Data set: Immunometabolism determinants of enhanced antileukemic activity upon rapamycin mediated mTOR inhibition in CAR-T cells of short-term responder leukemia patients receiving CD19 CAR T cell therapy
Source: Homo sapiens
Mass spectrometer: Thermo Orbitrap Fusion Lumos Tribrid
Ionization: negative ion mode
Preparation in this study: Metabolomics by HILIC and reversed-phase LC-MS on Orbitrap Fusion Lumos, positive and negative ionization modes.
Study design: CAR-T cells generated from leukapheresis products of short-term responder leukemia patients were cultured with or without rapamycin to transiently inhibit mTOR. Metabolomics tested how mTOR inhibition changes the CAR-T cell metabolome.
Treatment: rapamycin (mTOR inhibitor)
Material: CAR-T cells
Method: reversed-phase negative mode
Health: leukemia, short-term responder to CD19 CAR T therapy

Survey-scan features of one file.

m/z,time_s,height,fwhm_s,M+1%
674.7825,71,5.9e5,2,-
474.0316,71,5.4e5,2,-
316.8539,71,4.6e5,2,-
333.0596,71,3.9e5,3,-
585.7534,71,3.9e5,2,-
445.0536,71,3.8e5,4,15
497.9718,71,3.6e5,2,-
691.9676,71,3.6e5,2,-
537.8972,71,3.5e5,2,-
455.0277,71,3.4e5,2,-
378.0127,71,3.4e5,3,-
384.0373,71,3.3e5,2,-
595.9492,71,3.1e5,2,-
593.9907,71,2.9e5,2,-
231.8634,71,2.9e5,2,-
696.7648,71,2.8e5,2,-
237.9887,71,2.8e5,2,-
186.9651,71,2.7e5,3,-
574.9862,71,2.4e5,2,-
345.8350,71,2.4e5,2,-
794.7410,71,2.4e5,2,-
204.0045,71,2.1e5,4,-
592.7792,71,1.8e5,2,-
208.9469,71,1.8e5,2,-
436.8131,71,1.7e5,2,-
279.0486,71,1.5e5,2,-
690.7556,71,1.4e5,2,-
294.8719,71,1.3e5,2,-
301.0536,71,1.2e5,3,-
601.9738,71,1.2e5,2,-
607.7351,71,8.2e4,2,-
330.8798,72,6.5e5,3,-
728.7957,72,6.4e5,3,-
750.7772,72,6.3e5,2,-
296.8951,72,5.8e5,3,-
608.8371,72,5.7e5,3,-
563.7711,72,5.6e5,3,25
352.8616,72,5.4e5,3,-
394.8463,72,5.3e5,3,-
403.7941,72,5.2e5,3,16
541.7893,72,5.0e5,3,-
450.8386,72,4.9e5,2,-
669.9863,72,4.7e5,2,-
428.8566,72,4.3e5,3,-
648.0043,72,4.2e5,2,-
639.7668,72,4.1e5,3,-
548.8150,72,3.9e5,2,-
475.9900,72,3.8e5,2,-
356.9998,72,3.8e5,4,-
772.7593,72,3.6e5,2,-
276.8843,72,3.5e5,4,-
661.7487,72,3.5e5,3,-
570.7967,72,3.0e5,2,-
417.9386,72,3.0e5,2,-
316.9099,72,2.9e5,3,-
472.8205,72,2.9e5,2,-
759.7252,72,2.6e5,3,-
414.8872,72,2.6e5,3,-
646.7914,72,2.6e5,2,-
848.7541,72,2.5e5,2,-
767.9626,72,2.5e5,2,-
256.8764,72,2.1e5,4,-
254.9024,72,2.1e5,3,-
167.9974,72,2.1e5,3,-
679.8077,72,2.0e5,3,-
378.9816,72,1.9e5,3,-
218.9328,72,1.8e5,4,-
781.7069,72,1.7e5,2,-
581.8301,72,1.7e5,3,-
488.3270,72,1.6e5,2,-
826.7730,72,1.6e5,3,-
436.8692,72,1.6e5,2,-
526.8321,72,1.5e5,3,-
305.8174,72,1.4e5,19,-
597.2955,72,1.4e5,3,-
499.3182,72,1.4e5,2,-
501.7711,72,1.4e5,3,-
857.7021,72,1.4e5,3,-
766.7501,72,1.3e5,2,-
338.8916,72,1.3e5,3,-
346.8431,72,1.2e5,3,-
537.3157,72,1.2e5,3,-
646.2840,72,1.2e5,4,-
468.8030,72,1.2e5,3,-
690.7979,72,1.2e5,3,-
559.2972,72,1.1e5,2,-
285.8319,72,9.0e4,3,-
406.8020,72,8.3e4,4,-
267.8213,72,8.2e4,4,-
232.9026,72,6.8e5,4,-
383.8092,72,6.2e5,4,-
252.9054,72,5.1e5,4,-
178.9403,72,3.8e5,4,-
284.8430,72,3.2e5,6,-
488.8779,72,2.9e5,3,-
212.8873,72,2.6e5,13,-
341.7942,72,2.0e5,16,-
446.8209,72,2.0e5,3,-
294.9279,72,1.9e5,3,-
286.8428,72,1.7e5,8,-
706.8139,72,1.6e5,3,-
323.8061,72,1.6e5,6,-
379.8167,72,1.6e5,3,-
138.9149,72,1.4e5,8,-
343.7912,72,1.3e5,15,-
172.8997,72,1.1e5,6,-
290.9661,72,1.1e5,8,-
288.8397,72,1.0e5,9,-
384.8198,72,9.8e4,2,-
406.0766,72,9.2e4,4,-
317.8166,72,9.1e4,5,-
354.8511,72,8.5e4,3,-
234.8203,72,7.4e4,6,-
200.9219,72,7.2e4,4,-
268.9836,73,3.5e5,5,-
170.9025,73,3.4e5,7,-
259.8586,73,2.4e5,4,-
470.7008,73,1.5e5,8,-
237.8295,73,1.2e5,3,-
472.6979,73,9.8e4,7,-
138.8902,74,2.5e5,8,-
179.8923,74,2.1e5,5,-
234.8354,74,1.4e5,3,-
198.8660,74,1.3e5,4,-
138.9849,74,1.1e5,5,-
236.8324,74,9.4e4,2,-
308.0994,74,2.6e5,7,-
191.0202,74,1.4e5,5,-
108.9022,74,9.2e4,11,-
326.9897,75,9.1e4,7,-
166.8358,75,8.2e4,3,-
154.8692,75,5.3e5,11,6
345.0803,75,2.7e5,6,11
169.8344,75,2.4e5,7,-
178.8940,75,8.8e4,4,-
230.8506,75,7.7e4,14,-
229.0124,76,5.5e5,14,-
175.8402,76,3.2e5,9,-
173.8432,76,3.0e5,10,-
124.9917,76,2.7e5,5,-
195.8002,76,2.0e5,5,-
167.8370,76,1.8e5,7,-
134.9025,76,1.8e5,5,-
225.8291,76,1.8e5,14,-
213.8031,76,1.6e5,8,-
210.8089,76,1.5e5,7,-
255.8163,76,1.3e5,7,-
171.8318,76,1.2e5,7,-
219.8393,76,1.2e5,14,-
208.8118,76,1.2e5,7,-
178.8344,76,1.1e5,10,-
444.6780,76,9.6e4,11,-
212.8060,76,8.8e4,7,-
263.8028,76,8.6e4,5,-
390.7347,76,8.4e4,14,-
425.0821,77,4.1e5,5,17
151.8745,77,2.3e5,10,-
170.8481,77,1.9e5,12,-
446.6748,77,1.1e5,11,-
177.8373,77,1.0e5,8,-
224.8435,77,7.4e4,11,-
125.8735,77,4.1e5,4,-
243.7559,77,1.1e5,8,-
422.6484,78,7.2e4,10,-
211.8312,78,1.7e5,16,-
165.8443,78,1.1e5,17,-
159.8792,78,9.9e4,9,-
239.7613,78,8.9e4,8,-
163.8473,79,3.1e5,17,-
161.8503,79,3.1e5,17,-
241.7588,79,1.7e5,8,-
181.8394,80,3.9e5,9,-
299.7314,80,1.0e5,10,-
380.0047,80,8.1e4,5,-
314.7116,80,1.7e5,9,13
420.0233,80,1.5e5,5,-
168.8328,80,1.1e5,10,-
161.8763,80,8.0e4,9,-
320.7025,81,7.7e4,9,-
138.9213,81,7.5e4,12,-
203.7993,81,5.5e5,10,-
188.8666,81,2.4e5,17,-
178.8794,81,1.8e5,11,-
158.8472,81,1.8e5,10,-
295.7374,81,1.8e5,10,-
180.8764,81,1.4e5,12,-
161.8429,81,1.4e5,10,-
154.8990,81,1.2e5,12,-
226.0856,81,1.1e5,8,-
377.0870,81,1.1e5,5,-
226.8396,81,9.1e4,14,-
152.8843,81,9.0e4,7,-
144.8701,81,8.0e4,10,-
166.8362,82,3.0e5,7,-
316.7084,82,2.6e5,9,15
222.8429,82,2.2e5,14,-
297.7343,82,2.2e5,10,-
168.8506,82,1.3e5,10,-
339.7497,82,1.1e5,8,-
224.8398,82,1.1e5,14,-
